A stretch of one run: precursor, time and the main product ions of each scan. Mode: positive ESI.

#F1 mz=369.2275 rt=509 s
Strong [> 33 %] at m/z 104.1054	184.0719	185.0780	186.0791.
Medium [8–33 %] at m/z 84.0789	86.0945	105.1101	106.1123	241.1564.
Weak [≤ 8 %] at m/z 124.9982.

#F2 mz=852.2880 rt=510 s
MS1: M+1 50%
Strong [> 33 %] at m/z 204.0882	366.1353.
Medium [8–33 %] at m/z 163.0601	168.0666	184.0681	184.0796	325.1195	367.1443	528.1895	690.2475.
Weak [≤ 8 %] at m/z 86.0945	126.0562	138.0495	168.0538	186.0773	325.0942	326.0197	669.1315.

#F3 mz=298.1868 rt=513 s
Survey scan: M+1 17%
Strong [> 33 %] at m/z 136.0589	193.1103	239.1138.
Medium [8–33 %] at m/z 122.0263	133.0775	165.0831	166.1012	177.0368	178.0929	195.1269.
Weak [≤ 8 %] at m/z 61.0121	97.0240	102.0539	122.0837	131.0428	148.0839	194.0820.

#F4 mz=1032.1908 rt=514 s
Strong [> 33 %] at m/z 1032.1805.
Medium [8–33 %] at m/z 384.1492	870.3087	1014.3173	1014.3531.
Weak [≤ 8 %] at m/z 168.0648	184.0720	204.0782	204.0902	204.1023	222.1030	325.1070	366.1301	366.1462	367.1310	384.1795	487.1485	528.1961	546.1737	546.2032	690.2366	690.2662	708.2208	708.2657	708.2881	852.3361	870.3667	1014.2816.

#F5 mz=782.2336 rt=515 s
Strong [> 33 %] at m/z 782.2264.
Weak [≤ 8 %] at m/z 72.0795	86.0958	104.1083	175.1293	184.0700	263.1483	389.1115	777.3959.

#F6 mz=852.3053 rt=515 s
Strong [> 33 %] at m/z 204.0821	366.1380	852.3071.
Medium [8–33 %] at m/z 163.0636	168.0629	184.0738	528.1668	528.1926	690.2216	690.2769.
Weak [≤ 8 %] at m/z 86.0997	138.0478	138.0528	186.0735	325.1043	325.1322	366.1138	366.1783	367.1362	511.2338	663.6430	690.2991	782.2383	818.6531	838.5704	849.2944.

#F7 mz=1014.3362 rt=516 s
Strong [> 33 %] at m/z 163.0600	204.0841	204.0982	325.1017	366.1353	366.1622	367.1227	487.1514	528.1829	528.2281	690.2031	690.2326	690.2732	690.3027	852.2947	852.3234.
Medium [8–33 %] at m/z 163.0654	168.0556	175.1125	184.0738	325.1220	367.1443	852.2250	852.3562	879.4940	1011.1418	1011.1909.

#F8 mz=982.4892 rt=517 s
Strong [> 33 %] at m/z 86.0932	184.0700	367.1388	884.9322	933.7221	976.2854	976.8431	978.9348	979.7087.

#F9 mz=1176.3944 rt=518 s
Strong [> 33 %] at m/z 168.0647	184.0643	325.1143	325.1295	366.1352	366.1620	367.1388	487.1606	528.1892	649.2273	690.1992	690.2397	690.2656	844.3951	852.2739	852.3068	1014.2986	1014.3255	1014.3657	1122.1770	1158.3671	1165.4658	1172.8171.

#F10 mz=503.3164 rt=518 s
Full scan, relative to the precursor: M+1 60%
Strong [> 33 %] at m/z 503.3214.
Medium [8–33 %] at m/z 104.1040	104.1126	169.0974	184.0700	228.1773	354.0482	354.0746	375.2446.
Weak [≤ 8 %] at m/z 58.0631	84.0802	97.0254	100.0677	117.1004	129.1020	184.0795	206.0481	206.0642	222.0316	228.1497	290.1857	298.1292	375.2228	425.9692	444.2412	485.0477	501.7275.

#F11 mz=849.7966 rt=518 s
Strong [> 33 %] at m/z 163.0582	325.1119.
Medium [8–33 %] at m/z 85.0222	104.0467	104.1012	127.0347	127.0442	145.0473	164.0592	204.0841	222.1070	222.1175	223.1029	325.0891	326.1084	342.1250	366.1272	366.1433	384.1463	384.1683	385.1301	487.1514	546.1865	546.2029	690.2399	708.2280	708.2541	709.2717.

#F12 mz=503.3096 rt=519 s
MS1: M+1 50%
Strong [> 33 %] at m/z 100.0762	104.1026	169.0974	228.1773	354.0746	375.2201.
Medium [8–33 %] at m/z 58.0631	70.0620	74.0626	84.0828	97.0282	141.1075	161.1296	184.0700	206.0521	206.0663	214.1523	222.0358	276.1595	290.1665	290.1833	298.1365	343.1837	345.9956	346.0113	402.0626	425.9982	444.2441.

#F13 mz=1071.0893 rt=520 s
Strong [> 33 %] at m/z 1071.0872.
Medium [8–33 %] at m/z 1067.9944.
Weak [≤ 8 %] at m/z 1067.7325	1067.8519	1068.0862	1068.1321.

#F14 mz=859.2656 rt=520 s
Strong [> 33 %] at m/z 72.0819	260.0938	260.1097	260.1256	602.3498	678.3749	682.8952	686.0459	687.8875	819.8084	819.9291	820.0378	820.0659	820.0901	820.1826	820.2148	820.3195	836.1072	851.6928	851.8691	856.5923	856.9748	857.1764	857.2628	857.3698	857.4727	857.5591	857.6619.

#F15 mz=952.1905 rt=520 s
Strong [> 33 %] at m/z 952.1963.
Weak [≤ 8 %] at m/z 859.5767	949.2240	949.3019	949.3539	949.4232	949.4665	949.5314	949.5660	949.6267	949.6570	949.7523.

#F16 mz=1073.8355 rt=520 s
Strong [> 33 %] at m/z 1073.8484.
Weak [≤ 8 %] at m/z 952.0662	952.1833	952.2874	952.3177	952.4045	952.4435	952.4912	952.5215	952.6169	952.6430	1070.4066	1070.5952	1070.7101	1070.8480	1070.9308	1071.0826.

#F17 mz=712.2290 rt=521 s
Strong [> 33 %] at m/z 74.0579	184.0684	240.1040	678.3459.

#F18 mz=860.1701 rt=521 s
Strong [> 33 %] at m/z 860.1785.
Medium [8–33 %] at m/z 86.0933	102.0583	104.0526	129.0974	149.0742	260.1075	817.5692	820.2111	820.3238	857.0739	858.1644.
Weak [≤ 8 %] at m/z 72.0772	84.0842	201.1142	229.1147	243.0766	261.1148	520.2850	619.3118	682.8845	726.4333	727.0735	767.3994	820.1870	820.4485	820.5693	820.6699.

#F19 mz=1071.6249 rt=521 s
Strong [> 33 %] at m/z 1067.9763	1068.1003	1068.2289	1068.2656	1068.3713.
Medium [8–33 %] at m/z 859.8654	1064.5853	1067.8524	1068.0039	1068.1554	1068.3162	1068.4172	1068.4769	1068.5045	1068.6561	1069.5291.

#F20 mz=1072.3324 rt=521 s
Strong [> 33 %] at m/z 1072.3251.
Weak [≤ 8 %] at m/z 187.1468	260.0849	260.1053	373.2010	468.2431	494.1994	573.2908	619.3083	1017.5388	1055.5493	1065.0852	1068.5045	1068.6102	1068.7112	1068.7526	1068.8674	1069.1569	1069.1982	1069.2396	1069.3636	1069.5566	1069.7175	1069.8417	1070.5449.

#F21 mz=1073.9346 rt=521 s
Strong [> 33 %] at m/z 1070.5496	1070.5771	1070.6094	1070.6737	1070.7380	1070.8025	1070.8484	1070.8760	1070.8898	1070.9542	1070.9910	1071.0278	1071.2118	1071.4601	1071.5889	1071.6718	1071.8005	1071.8373	1071.9247	1071.9707	1072.0627	1072.2146	1072.3158.

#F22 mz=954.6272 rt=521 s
Strong [> 33 %] at m/z 954.6178.
Medium [8–33 %] at m/z 857.3701	951.7674	951.8628.
Weak [≤ 8 %] at m/z 951.6461	951.7457	951.9755	952.1013	952.8559.

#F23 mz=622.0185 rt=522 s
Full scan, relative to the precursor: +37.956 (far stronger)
Strong [> 33 %] at m/z 70.0668	129.1006.

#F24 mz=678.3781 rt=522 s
Strong [> 33 %] at m/z 72.0772	72.0879	84.0443	86.0907	86.0999	102.0455	149.0656	229.1211	260.1007	260.1302	373.1901	619.2943.

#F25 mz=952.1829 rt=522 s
Strong [> 33 %] at m/z 952.1880.
Medium [8–33 %] at m/z 949.3196.
Weak [≤ 8 %] at m/z 949.1118	949.1984	949.4279	949.5404	949.6270	949.7440	950.4153	950.5150	950.6102.

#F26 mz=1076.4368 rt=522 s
Strong [> 33 %] at m/z 952.4048	952.5089	1076.4474.
Medium [8–33 %] at m/z 952.1663	952.3051	952.4568	952.5912	952.7518	1074.5948.

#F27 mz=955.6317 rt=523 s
Strong [> 33 %] at m/z 955.6387.
Weak [≤ 8 %] at m/z 70.0681	84.0817	86.0973	184.0685	184.0875	260.0940	260.1190	373.1848	707.0892	952.1883	952.2447	952.3184	952.3964	952.4095	952.4572	952.5266	952.5743	952.6089	952.7521	953.0601	953.1772	953.2900	953.4158	953.4896	953.5460	953.6285	953.6588.

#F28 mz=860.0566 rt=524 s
Strong [> 33 %] at m/z 860.0676.
Medium [8–33 %] at m/z 260.1008.
Weak [≤ 8 %] at m/z 72.0820	84.0443	86.0934	102.0555	104.0541	129.1039	149.0725	187.1392	243.0789	261.0990	373.1740	620.3580	635.7048	678.3644	682.8737	685.7041	820.0745	820.1912	820.3040	820.3200	820.4368	820.5535	856.9836	858.0659	858.1729	858.2800.

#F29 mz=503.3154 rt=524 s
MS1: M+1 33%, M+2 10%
Strong [> 33 %] at m/z 100.0749	104.1028	169.0904	228.1670	354.0566	354.0804	375.2261.
Medium [8–33 %] at m/z 58.0686	97.0241	104.1157	127.0903	161.1406	206.0565	214.1527	222.0152	246.1755	246.1910	258.9236	267.0221	276.1576	280.1276	281.0456	290.1646	290.1790	298.1394	319.9792	319.9968	343.2050.

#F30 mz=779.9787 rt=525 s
Strong [> 33 %] at m/z 70.0598	70.0668	72.0760	84.0430	84.0804	86.0946	104.0511	129.1022	187.1391	229.1125	260.1030	260.1189	726.6189	726.7325.
Medium [8–33 %] at m/z 102.0498	149.0673	187.1564	215.1368	243.0831	344.1767	373.1765	373.2227	374.2169	661.9183	682.3924	716.9429	726.4484	761.7652.

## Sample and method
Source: Homo sapiens
MS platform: ABI Sciex 6600 TripleTOF
Run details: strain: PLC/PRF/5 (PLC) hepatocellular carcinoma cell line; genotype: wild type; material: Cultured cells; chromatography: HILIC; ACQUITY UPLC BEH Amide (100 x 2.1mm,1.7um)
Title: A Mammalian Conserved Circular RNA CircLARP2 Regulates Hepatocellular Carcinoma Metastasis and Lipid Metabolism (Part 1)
